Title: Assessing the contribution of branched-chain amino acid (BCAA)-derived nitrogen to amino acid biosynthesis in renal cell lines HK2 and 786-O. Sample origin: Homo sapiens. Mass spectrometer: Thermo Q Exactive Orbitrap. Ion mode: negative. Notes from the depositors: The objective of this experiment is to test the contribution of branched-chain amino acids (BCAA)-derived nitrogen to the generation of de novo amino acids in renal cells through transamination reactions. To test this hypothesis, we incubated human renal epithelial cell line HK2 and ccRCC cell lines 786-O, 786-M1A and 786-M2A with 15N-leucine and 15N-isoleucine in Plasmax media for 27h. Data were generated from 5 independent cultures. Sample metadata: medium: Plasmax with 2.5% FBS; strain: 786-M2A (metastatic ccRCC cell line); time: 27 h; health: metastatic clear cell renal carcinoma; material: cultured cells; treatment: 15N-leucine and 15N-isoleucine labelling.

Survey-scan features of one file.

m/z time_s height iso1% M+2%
126.905 698 9.2e4 - -
396.114 698 8.4e4 - -
650.537 698 6.0e4 - -
244.118 698 5.9e4 - -
184.061 698 5.4e4 - -
132.030 700 7.8e5 - -
650.038 700 4.1e5 29 -
411.089 700 1.3e5 - -
644.021 700 1.1e5 51 -
639.046 700 1.0e5 - -
710.046 700 8.3e4 43 -
265.147 700 7.6e4 - -
632.071 700 6.5e4 - -
149.045 700 5.6e4 - -
128.035 701 4.6e5 - -
293.175 701 4.5e5 - -
124.007 701 4.0e5 - -
210.028 701 3.7e5 - -
208.934 701 2.7e5 - -
672.020 701 1.6e5 36 -
132.868 701 1.4e5 - -
210.931 701 1.3e5 - -
286.912 701 1.2e5 - -
611.143 701 1.1e5 - -
240.143 701 1.1e5 - -
666.003 701 6.6e4 - -
232.010 701 5.5e4 - -
84.009 702 6.4e5 - -
196.903 702 1.6e5 - -
132.923 702 8.6e4 - -
215.092 702 6.2e4 - -
277.144 702 5.7e4 - -
105.936 703 6.2e5 - -
117.928 703 2.0e5 - -
273.038 703 1.5e5 - -
114.934 703 1.0e5 - -
95.980 705 4.7e5 - -
310.902 705 2.7e5 - -
80.917 705 2.4e5 - -
134.961 705 1.2e5 - -
262.144 705 8.8e4 - -
391.908 705 7.4e4 - -
146.046 706 8.7e5 - -
219.171 706 2.1e5 10 -
78.919 706 1.9e5 - -
254.882 706 1.8e5 - -
292.891 706 1.4e5 - -
140.919 706 1.0e5 - -
142.917 706 9.5e4 - -
194.902 706 7.4e4 - -
370.868 706 7.2e4 - -
332.859 706 7.1e4 - -
311.901 706 6.3e4 - -
613.139 707 5.7e5 28 8
195.905 707 5.6e5 10 -
313.931 707 3.9e5 16 12
192.911 707 2.1e5 - -
274.880 707 8.5e4 - -
172.950 707 5.4e4 - -
105.936 708 5.7e5 - -
233.924 708 2.9e5 - -
252.884 708 1.8e5 - -
330.861 708 8.3e4 - -
94.984 708 6.1e4 - -
125.900 710 2.3e5 - -
273.883 710 1.7e5 - -
350.860 710 1.4e5 - -
143.915 710 1.0e5 - -
219.166 710 9.3e4 - -
140.978 710 7.8e4 - -
118.927 710 5.5e4 - -
272.883 711 8.4e5 - -
84.009 711 6.0e5 - -
146.966 711 4.8e5 - -
94.993 711 1.2e5 - -
156.943 712 3.6e5 - -
400.867 712 1.2e5 - -
394.850 712 1.0e5 - -
312.914 712 8.5e4 - -
228.931 714 3.7e5 - -
334.896 714 2.2e5 - -
96.960 714 1.3e5 - -
268.924 714 6.8e4 - -
188.939 715 2.0e5 - -
262.907 715 1.7e5 - -
122.967 715 1.5e5 - -
141.092 715 1.2e5 - -
206.949 715 9.6e4 - -
132.993 715 7.2e4 - -
162.960 716 3.4e5 - -
222.914 716 2.1e5 - -
166.957 716 1.5e5 - -
91.040 716 9.6e4 - -
194.988 716 9.1e4 - -
114.999 716 8.7e4 - -
231.027 716 8.3e4 - -
149.060 716 6.9e4 - -
434.843 716 6.8e4 - -
133.006 717 3.7e5 - -
294.903 717 1.7e5 - -
328.879 717 1.7e5 - -
122.025 717 7.2e4 - -
133.030 719 7.0e5 - -
116.007 719 5.9e5 - -
133.021 719 4.3e5 - -
217.991 719 3.7e5 - -
85.029 719 2.7e5 - -
236.988 719 2.3e5 - -
154.996 719 2.2e5 - -
213.185 719 7.9e4 - -
121.029 720 7.9e5 - -
384.956 720 2.7e5 - -
125.900 720 2.3e5 - -
78.959 720 1.6e5 - -
454.571 720 1.4e5 - -
306.979 720 1.0e5 - -
219.186 720 8.9e4 - -
289.017 721 7.1e5 - -
87.009 721 1.9e5 - -
94.038 721 1.6e5 - -
224.915 721 1.2e5 - -
264.908 721 9.8e4 - -
153.071 721 8.0e4 - -
258.891 721 7.7e4 - -
462.933 721 7.2e4 - -
331.947 722 6.9e5 - -
249.149 722 1.4e5 - -
260.892 722 1.0e5 - -
252.972 722 6.7e4 - -
132.998 724 8.3e5 - -
176.935 724 7.2e5 - -
133.032 724 4.7e5 - -
308.991 724 4.2e5 - -
232.939 724 3.0e5 - -
274.025 724 2.1e5 - -
215.936 724 1.8e5 - -
132.973 724 1.4e5 - -
93.019 724 1.4e5 - -
456.846 724 1.2e5 - -
115.921 724 1.1e5 - -
221.946 724 7.0e4 - -
352.850 724 6.2e4 - -
314.965 724 5.9e4 - -
99.081 724 5.7e4 - -
114.991 724 5.3e4 - -
140.011 725 6.2e5 - -
229.011 725 2.8e5 - -
272.947 725 2.7e5 - -
274.872 725 1.6e5 - -
554.822 725 1.2e5 - -
121.066 725 5.5e4 - -
254.936 726 1.0e5 - -
211.133 726 8.5e4 - -
256.236 726 6.6e4 - -
244.170 726 5.4e4 - -
448.004 726 5.4e4 - -
152.986 727 4.4e5 - -
221.060 727 2.5e5 - -
238.977 727 2.1e5 - -
102.064 727 2.0e5 - -
93.019 727 1.0e5 - -
182.996 727 7.0e4 - -
237.980 727 6.4e4 - -
326.988 729 1.1e5 - -
216.981 729 8.6e4 - -
212.889 729 8.2e4 - -
156.948 729 7.4e4 - -
196.904 729 6.0e4 - -
259.022 730 6.0e5 4 -
115.040 730 2.8e5 - -
237.988 730 1.1e5 - -
654.762 730 8.0e4 - -
404.053 730 7.3e4 - -
194.970 730 7.3e4 - -
103.999 731 6.9e5 - -
510.859 731 4.0e5 - -
356.861 731 1.3e5 - -
196.928 731 1.1e5 - -
272.923 731 9.6e4 - -
335.879 731 8.2e4 - -
392.904 731 6.6e4 - -
96.966 733 5.9e5 - -
180.951 733 4.2e5 - -
96.979 733 3.1e5 - -
194.953 733 2.5e5 - -
356.999 733 1.9e5 - -
96.943 733 1.3e5 - -
93.019 733 1.1e5 - -
706.811 733 9.8e4 - -
156.936 733 8.0e4 - -
232.902 733 7.8e4 - -
254.875 733 6.6e4 - -
314.880 734 8.3e5 - -
178.940 734 3.6e5 - -
96.009 734 2.7e5 - -
232.893 734 2.7e5 - -
175.946 734 2.6e5 - -
80.965 734 2.0e5 - -
194.958 734 1.3e5 - -
315.879 734 9.9e4 - -
